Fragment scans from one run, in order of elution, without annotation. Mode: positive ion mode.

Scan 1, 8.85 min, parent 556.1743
strong (>30%): 537.6088 539.5273 538.6614 498.4846
medium (5-30%): 264.3076 510.5290 513.5914 350.0772 235.7500 373.1668 520.5124 368.7276 287.2592 474.3449

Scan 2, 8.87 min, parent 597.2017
strong (>30%): 387.4296 515.1650 512.1315 579.5501 539.4279 384.6526 481.3513 465.4288 341.3582 476.5174 364.8502 429.1622 534.5821
medium (5-30%): 403.6694

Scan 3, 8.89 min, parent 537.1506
strong (>30%): 520.1717 504.1730 519.4407 479.2355
medium (5-30%): 282.0608 281.2788 518.5103 455.2569 477.2675 503.4764 491.3119 437.2296 495.4333 309.3489

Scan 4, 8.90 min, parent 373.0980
strong (>30%): 283.2637
medium (5-30%): 284.2670 357.0688 324.3268

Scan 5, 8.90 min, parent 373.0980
strong (>30%): 283.3039 357.1128
medium (5-30%): 284.2932 354.4093

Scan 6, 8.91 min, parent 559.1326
strong (>30%): 477.2396 541.6870 501.3708 499.4706
medium (5-30%): 500.7250 295.7301 283.2544 438.2602 523.5673 480.0258 540.5504 475.1979 295.0940 441.2729

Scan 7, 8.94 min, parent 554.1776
strong (>30%): 537.4614 511.2849
medium (5-30%): 496.2451 494.2134 536.3364 453.3006 413.3365 395.2975 518.4379 403.4291 393.2132 538.1422 474.9530 264.3077

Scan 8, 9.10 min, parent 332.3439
strong (>30%): 314.3918
medium (5-30%): 271.3414 315.3192 196.1855 256.0819 247.1679 212.2469 136.1165 106.9372 275.1891 272.3323 214.2177 276.1083 260.1555

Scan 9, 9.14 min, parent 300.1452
strong (>30%): 300.1452
weak (<5%): 268.2641 283.2627 282.2817 269.2670 293.1380 192.2421

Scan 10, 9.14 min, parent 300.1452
strong (>30%): 282.3308 283.2347
medium (5-30%): 219.1375
weak (<5%): 269.2149 262.2493

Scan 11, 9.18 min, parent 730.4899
strong (>30%): 713.5607 601.3082
medium (5-30%): 583.3588 600.6281 712.9103 545.2244 544.5884 343.3289 527.2497 711.9057 656.6351 669.4821 299.2958 489.3274

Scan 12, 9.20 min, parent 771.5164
strong (>30%): 530.3057 529.2363
medium (5-30%): 586.3496 552.1235 642.4280 641.5871 712.9290 711.0474 689.6104 713.6489 686.1258 753.1058 363.1281 754.0971

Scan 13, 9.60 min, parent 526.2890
strong (>30%): 465.2364 526.2892
medium (5-30%): 167.9802
weak (<5%): 483.2467

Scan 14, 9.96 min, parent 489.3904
strong (>30%): 480.9495 472.4143 471.3998 315.1371 457.3712 407.1363
medium (5-30%): 428.4988 397.2165 431.4996 415.4336 247.1818 329.2029 402.3748 401.2216

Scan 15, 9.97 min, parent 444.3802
strong (>30%): 386.3839 426.2693 427.3972
medium (5-30%): 132.0606 198.2386 339.3576 370.4310 363.1297 338.3134 382.3858 304.8766 383.4241 409.0187 341.1858

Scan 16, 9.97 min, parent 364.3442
strong (>30%): 272.2914 290.2712 346.3503
medium (5-30%): 271.3102 254.2913 345.3758 253.2841

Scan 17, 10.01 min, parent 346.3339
strong (>30%): 272.2775 254.2563
medium (5-30%): 271.2704 290.2592 253.2397 135.0609 328.3277 121.0559
weak (<5%): 81.1059 149.1440 95.0813

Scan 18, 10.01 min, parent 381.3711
strong (>30%): 335.8441 330.2344 164.0503 125.1273 129.0805 313.9957

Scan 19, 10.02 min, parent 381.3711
strong (>30%): 364.4281
medium (5-30%): 363.4174 346.4105 321.2197
weak (<5%): 323.0973

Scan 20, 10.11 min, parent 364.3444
strong (>30%): 272.2733 290.2882 346.3292
medium (5-30%): 254.2492 271.3037 345.3494 253.2741

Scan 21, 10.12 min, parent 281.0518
strong (>30%): 263.3258
medium (5-30%): 224.0996 234.0507 153.2025 264.9380 150.0112 163.1891
weak (<5%): 211.1800 222.0112 165.1888

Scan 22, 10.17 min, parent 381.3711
strong (>30%): 100.0070 348.6667 333.7731 191.9396 324.0027 358.2824 295.2710 169.1758 340.1659 246.2694 285.2371

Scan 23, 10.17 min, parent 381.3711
strong (>30%): 363.4143
medium (5-30%): 323.0865 299.1415 321.3724 296.9417 322.3990 251.2655 193.1628 279.3307 307.3079 362.6662 337.1801 324.2175 179.2134

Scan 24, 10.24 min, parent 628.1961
strong (>30%): 611.6000 371.2153 445.1826
medium (5-30%): 610.7905 415.4344 546.4110 570.5032 355.2650 510.3443 593.2822 472.4494 567.9745 532.4813 525.6136

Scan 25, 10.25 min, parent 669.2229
strong (>30%): 339.4041 338.3266 651.6719 587.3428 571.6998
medium (5-30%): 609.4382 501.4902 313.3862 556.3561 633.6774 554.6017 610.7692 409.4333 565.4515

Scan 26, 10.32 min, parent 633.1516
strong (>30%): 614.6946 550.3116 615.5641 574.4821 573.4220 575.3629
medium (5-30%): 596.6793 572.3182 548.6290 551.9947 379.3064 564.3914 598.7025 551.2625

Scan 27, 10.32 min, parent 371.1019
strong (>30%): 285.0102 355.0713 91.0575
medium (5-30%): 310.3112 299.0639 149.0461 281.0529 167.0561 210.0287 307.2501 133.0608 260.1805 349.2640 286.9045

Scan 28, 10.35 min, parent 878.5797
strong (>30%): 749.2947 731.4638 693.4707
medium (5-30%): 692.8046 637.4209 675.3318 787.5353 748.1948 527.3139 843.5491 805.0202 636.7668 635.8197 861.0972

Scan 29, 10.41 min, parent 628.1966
strong (>30%): 371.1157 223.0390 445.1866
medium (5-30%): 355.1362 593.2318 510.3184 611.4958 610.3594 429.1192 297.1562 389.0345 241.1503 592.4496
weak (<5%): 281.1516

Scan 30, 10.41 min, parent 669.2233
strong (>30%): 587.4415 595.2563 510.3656 609.4221 571.4953 367.1399 610.3802 612.6092 497.0604 340.1078 651.4980 383.2978 626.6841 537.5832

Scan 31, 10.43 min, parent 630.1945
strong (>30%): 373.1169 612.5687 510.3267 595.2100 223.0706 611.4554 446.2975 569.2141
medium (5-30%): 371.1823 559.6376 598.2650 224.0984 207.0026 357.1487

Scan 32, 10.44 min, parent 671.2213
strong (>30%): 653.6359 573.6175 611.3503 589.1110 613.2090 536.6385
medium (5-30%): 547.9419 654.4632 610.4579 387.4231 638.7498 371.3640 586.4358 641.5372

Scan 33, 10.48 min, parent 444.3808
strong (>30%): 427.4608 426.4704 386.3308 384.6740
medium (5-30%): 177.0880 218.1561 383.3763 357.3965 304.1167 312.7198 387.2542 370.2008 311.2339 188.1014

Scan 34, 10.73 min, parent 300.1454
strong (>30%): 300.1453
weak (<5%): 268.2623 175.1701 275.9724 115.9407 173.9087 180.8836 261.1524

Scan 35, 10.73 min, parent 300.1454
strong (>30%): 283.2158 240.2391 175.0803
medium (5-30%): 181.1825 197.2516 199.1556 97.0982 132.9350 59.0896 177.9609 239.1524 213.2485 129.1624 224.0955

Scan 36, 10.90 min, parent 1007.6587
strong (>30%): 925.5970 949.4756
medium (5-30%): 922.4639 933.8651 985.5597 810.5668 741.4009 965.6799 723.4732 689.5056 970.9422 990.3953 857.5669 845.8128

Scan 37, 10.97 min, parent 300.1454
strong (>30%): 300.1454
weak (<5%): 268.2635 282.2413 296.1212

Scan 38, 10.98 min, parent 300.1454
strong (>30%): 283.1956 282.3130 269.3121
medium (5-30%): 228.9901 183.1384 281.0144 266.2053 226.2319 241.0121 112.0928 271.2737
weak (<5%): 242.2487

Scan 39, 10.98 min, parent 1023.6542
strong (>30%): 941.9175 717.5046 941.3003
medium (5-30%): 965.9984 938.7625 827.5840 955.7543 905.9902 1014.9291 629.3553 858.8393 443.3506 937.8234 809.3547

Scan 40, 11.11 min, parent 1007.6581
strong (>30%): 925.2546 990.8049 975.7708 949.6569 922.5568 893.5266 989.6224 947.5831
medium (5-30%): 718.5432 441.1888 963.3608 453.8513 857.7000 948.8538

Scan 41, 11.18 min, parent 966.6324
strong (>30%): 884.8879 937.5042 841.6595 837.3265 881.4003 949.7167 922.7017 473.4772 908.4594 893.6321 948.6653 703.5381 767.5090 543.2618

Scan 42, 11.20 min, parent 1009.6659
strong (>30%): 951.4273 924.2393 927.2072 728.0492 659.2899 618.4351 837.3223 893.7821
medium (5-30%): 879.6138 704.0942 839.4761 721.4257 992.6217 831.7817

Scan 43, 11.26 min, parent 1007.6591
strong (>30%): 925.3594 949.5618 922.5996 977.0007 379.2813 921.4579 893.7018 989.6926
medium (5-30%): 931.7358 652.7794 947.1005 932.9933 701.3243 629.2614

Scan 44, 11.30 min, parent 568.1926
strong (>30%): 551.5859 519.2481
medium (5-30%): 523.4127 371.2664 483.1484 510.3456 550.7007 541.5453 549.9719 354.6911 385.8969 537.5115 509.7377 476.2922

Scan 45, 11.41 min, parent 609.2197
strong (>30%): 592.4856 591.3737 527.4494
medium (5-30%): 524.5883 550.8428 459.3619 590.6781 533.5134 548.3900 428.3554 351.3853 451.4268 551.6188 379.1999

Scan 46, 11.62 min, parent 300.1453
strong (>30%): 282.2757 283.1918 268.3026
medium (5-30%): 258.2669 112.1362 241.0516 227.0999 263.2580 197.1676 156.0318 236.9467 214.9398 264.2057 111.0809

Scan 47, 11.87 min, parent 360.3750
strong (>30%): 122.0314 105.1183 342.4083
medium (5-30%): 277.9862 300.0996 314.3662
weak (<5%): 315.6701

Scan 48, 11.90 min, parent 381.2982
strong (>30%): 380.3508 381.2991
medium (5-30%): 381.3543
weak (<5%): 381.2621 380.3152 380.2639 381.2271 380.2778 381.2093

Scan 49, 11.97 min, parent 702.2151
strong (>30%): 445.1291 429.1996 667.0206 642.5074 683.6989 684.6885
medium (5-30%): 355.0678 620.7048 371.1507 685.5653 207.2191 281.1237 665.9374 341.1414

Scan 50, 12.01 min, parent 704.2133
strong (>30%): 371.9229 669.1559 685.6104 429.1371 445.1563 619.7241 446.1337 431.0295 225.0308 645.4820 447.0960 373.1378 430.0790 223.0778

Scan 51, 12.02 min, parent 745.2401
strong (>30%): 685.5270 686.4783 561.6641 727.5156 343.2939
medium (5-30%): 714.0922 657.4565 479.3461 313.3838 704.5385 662.1271 649.3260 329.3321 541.3596

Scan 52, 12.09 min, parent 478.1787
strong (>30%): 371.0407
medium (5-30%): 460.5557 297.0612 461.3642 459.5577 420.3639 419.2859 328.2574 440.3822 418.2552 442.3363 445.1210 372.2914 339.4225

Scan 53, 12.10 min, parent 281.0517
strong (>30%): 281.0517
weak (<5%): 265.0207 183.7972 252.1205 230.7882

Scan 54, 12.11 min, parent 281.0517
strong (>30%): 173.1724 264.1784 83.0715 94.0479 125.1227 105.0214 239.1617 191.1728 262.3007
medium (5-30%): 155.1672 183.0879 148.1370 207.0872 165.1888

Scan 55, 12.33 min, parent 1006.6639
strong (>30%): 765.1965 821.3689 709.1459
medium (5-30%): 652.9934 820.5782 599.2955 764.0189 731.4561 803.0979 747.4553 691.2837 766.1927
weak (<5%): 711.5632

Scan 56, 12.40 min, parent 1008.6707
strong (>30%): 767.2629 823.2950 766.3353 711.3321 822.3323 710.3732 765.4626
medium (5-30%): 805.4760 654.3850 748.4526 897.7090 600.4496 709.4074 731.5466

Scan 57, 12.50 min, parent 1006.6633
strong (>30%): 765.2078 709.3341 820.8614 821.5498
medium (5-30%): 731.6788 653.1944 747.4299 599.4533 819.7362 763.8231 708.6868 803.6756 802.9991 543.4731

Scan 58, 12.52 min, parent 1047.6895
strong (>30%): 1047.6752 691.2554 963.1638 865.8521 965.7938 1003.6359 948.9549 1006.7961 1029.4639 763.1450 959.1028
medium (5-30%): 989.5499 1026.9561 938.5375

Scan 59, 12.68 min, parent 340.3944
strong (>30%): 322.3408 323.3294 256.3071 312.3755 258.2988 294.1917 324.9509 102.1211 283.2497 83.0825
medium (5-30%): 266.2990 305.1862 129.1388 298.1980

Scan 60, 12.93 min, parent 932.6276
strong (>30%): 874.3636 847.5724 706.3483 487.1711 533.1021 900.6129 850.4028 675.1990 640.8256 456.3128 872.6580 827.4899 770.4240 293.2128

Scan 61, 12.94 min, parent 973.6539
strong (>30%): 617.2304 555.2620 955.6259
medium (5-30%): 973.6442 913.6141 463.3398 916.5389 695.4667 675.2330 854.7329 766.7835 544.4337 931.8438 537.3600

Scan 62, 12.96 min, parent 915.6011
strong (>30%): 857.6202 833.5678 659.2968 582.1761 266.1167 797.7532 881.6772 789.6213 897.5055 843.6151
medium (5-30%): 221.2673 505.2758 423.2606 855.9697

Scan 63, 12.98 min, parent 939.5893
strong (>30%): 661.3798 660.4232 638.4403 639.5392
medium (5-30%): 659.4785 662.2986 637.3687 630.5475 663.5529 631.4089

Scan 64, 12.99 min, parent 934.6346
strong (>30%): 749.2598 852.4823 849.1512 916.8378 838.7891 760.6187 874.4882
medium (5-30%): 693.2186 787.6436 846.5065 686.8063 843.3970 876.4906 489.0749

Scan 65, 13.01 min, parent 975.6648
strong (>30%): 957.5142 555.3019 919.6023 542.4445 893.4350 733.6340 786.7170 901.6334 803.4792 890.3473 842.5903 699.6935 464.4001 835.2805

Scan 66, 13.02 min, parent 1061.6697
strong (>30%): 1039.1362 1003.5208 941.8692 1001.2250 978.3583 993.3401 716.0312
medium (5-30%): 1043.9774 719.0290 783.3846 574.4390 976.6830 807.4283 839.6802

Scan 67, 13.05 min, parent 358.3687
strong (>30%): 358.3728 340.3766
medium (5-30%): 341.3365 300.2609 315.9433

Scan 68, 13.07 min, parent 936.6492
strong (>30%): 936.6454 751.4991 750.6368 749.7708 659.5437
medium (5-30%): 901.6559 807.4755 851.5580 658.5183 733.5212 845.6788 805.8481 695.3538 677.4738

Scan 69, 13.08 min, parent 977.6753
strong (>30%): 959.6300 920.1273 717.3920 694.0054 639.2007 839.2409 933.5117 942.0153 613.4096 835.8242 861.5610 406.8915 883.6113 339.1583

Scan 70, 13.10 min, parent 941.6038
strong (>30%): 662.5567 661.6011 663.5419
medium (5-30%): 632.5536 631.5440
weak (<5%): 633.5612

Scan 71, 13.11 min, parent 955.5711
strong (>30%): 677.3760 663.3712 925.6114 899.6762 695.3696
medium (5-30%): 898.7163 647.5775 927.6596 665.3590 937.4987 873.5060 418.4753 317.2538 936.0876

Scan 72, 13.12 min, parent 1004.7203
strong (>30%): 748.3252 919.3142 693.1542 987.6519 946.2613 637.3534 675.3478 981.3083 966.6697 851.5354 986.7778 941.6235 811.5169 974.8620

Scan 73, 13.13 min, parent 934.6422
strong (>30%): 749.3086 693.3976 731.4926
medium (5-30%): 899.6955 748.1475 692.3832 637.2607 787.6206 805.4898 527.4883 843.6985 861.5020 583.4155 860.6505

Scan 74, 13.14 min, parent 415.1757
strong (>30%): 309.1772 249.1386 159.0810 107.0589 219.0734 231.1103 201.0998
medium (5-30%): 189.1176 149.1384 213.0299 267.1972 397.3123 171.0844 185.2109

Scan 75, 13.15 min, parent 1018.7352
strong (>30%): 955.6296 958.7003
medium (5-30%): 677.4316 639.5096 640.6287 695.5630 430.1387 956.7427 710.7755 737.1420 957.8996 581.2707 615.0183 851.7942

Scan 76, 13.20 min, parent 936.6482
strong (>30%): 751.3587 750.2588 901.8101 733.4651 695.4210
medium (5-30%): 749.0783 529.3892 637.3971 694.2889 789.5648 661.4564 732.4426 787.9392 807.2056

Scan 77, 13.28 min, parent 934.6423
strong (>30%): 749.5334 731.4270 693.4337 748.6832 899.6555 787.6341
medium (5-30%): 637.2509 843.7628 805.5596 527.3997 804.8654 583.4577 619.3488 675.3714

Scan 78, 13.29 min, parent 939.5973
strong (>30%): 661.5415
medium (5-30%): 631.4960 660.4686 639.5795

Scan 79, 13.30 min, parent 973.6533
strong (>30%): 453.2834 647.8477 869.3616 916.7232 905.3698 917.6442 615.1332 888.5855 752.5836 956.3419 769.3425 649.4601 915.2681 463.2905

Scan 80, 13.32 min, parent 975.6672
strong (>30%): 893.3159 939.5869 957.8137 890.4209 761.5164 697.3902
medium (5-30%): 665.1444 952.7110 672.5458 617.6889 864.5876 936.9433 915.5595 958.7567

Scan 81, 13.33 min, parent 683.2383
strong (>30%): 648.3676 665.4913 601.4488 615.2967 426.1399 563.6707 623.4476 284.2471 277.0818
medium (5-30%): 666.5400 568.5212 650.0141 540.9826 625.2594

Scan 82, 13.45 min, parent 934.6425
strong (>30%): 902.5669 874.6252 851.4171 852.6758 898.7957 747.9489
medium (5-30%): 885.7204 805.6339 860.5589 659.5635 916.8556 746.9871 847.5593 657.4351

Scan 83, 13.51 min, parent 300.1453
strong (>30%): 282.3261 268.2814 283.2829
medium (5-30%): 216.0215 241.1641 269.2151 82.0837 184.1689 85.0877

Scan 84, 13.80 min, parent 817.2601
strong (>30%): 505.2838 799.4899 433.2771
medium (5-30%): 800.6982 781.5687 535.5970 758.9406 313.3159
weak (<5%): 735.7957 787.5517 460.2339 487.1338 282.9623 690.5803

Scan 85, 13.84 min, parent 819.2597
strong (>30%): 800.7465 434.3665 506.3582
medium (5-30%): 505.4252 433.3680 785.7241 801.7267 760.6283 802.7811 634.7234 481.2660 507.3182 459.3797 283.3347

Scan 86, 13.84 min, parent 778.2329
strong (>30%): 743.0592 505.0905 504.1425 431.1720
medium (5-30%): 742.0264 371.1048 281.0598 502.9662 373.1156 447.1589 355.1109 372.1513 429.0134 357.0817

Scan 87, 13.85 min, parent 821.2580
strong (>30%): 803.6689 339.3626 761.6784 385.3227 311.3476 481.3845 802.7086 785.5485 762.5464 760.5925
medium (5-30%): 739.3513 483.3331 283.3334 649.4944

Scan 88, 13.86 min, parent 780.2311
strong (>30%): 505.1238 744.6503 745.2808 433.2150 719.4948 447.0025 507.2019 431.1677 372.1464 721.6025 373.1526 506.2441 283.1432 432.3193

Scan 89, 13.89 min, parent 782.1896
strong (>30%): 782.1891
weak (<5%): 184.0738 500.2145 394.6778 337.1633 323.3786 429.7556 501.8641 780.4088 208.1678 515.8715 110.8877 191.0199

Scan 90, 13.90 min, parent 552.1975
strong (>30%): 95.0855 316.0721 300.8567 203.1712 476.7733 248.2310 338.9413 313.0744

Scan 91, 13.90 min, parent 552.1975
strong (>30%): 535.5986 534.7407 493.8329 541.0697 239.2711
medium (5-30%): 314.3723 491.7283 358.4042 396.2489 496.4391 523.4208 151.1181 171.1765 533.4562

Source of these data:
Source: Homo sapiens
Mass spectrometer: LTQ Orbitrap Velos
Time: 48 h
Strain: HEK293T
Material: cells
Treatment: viral protein NSP10 plasmid
Data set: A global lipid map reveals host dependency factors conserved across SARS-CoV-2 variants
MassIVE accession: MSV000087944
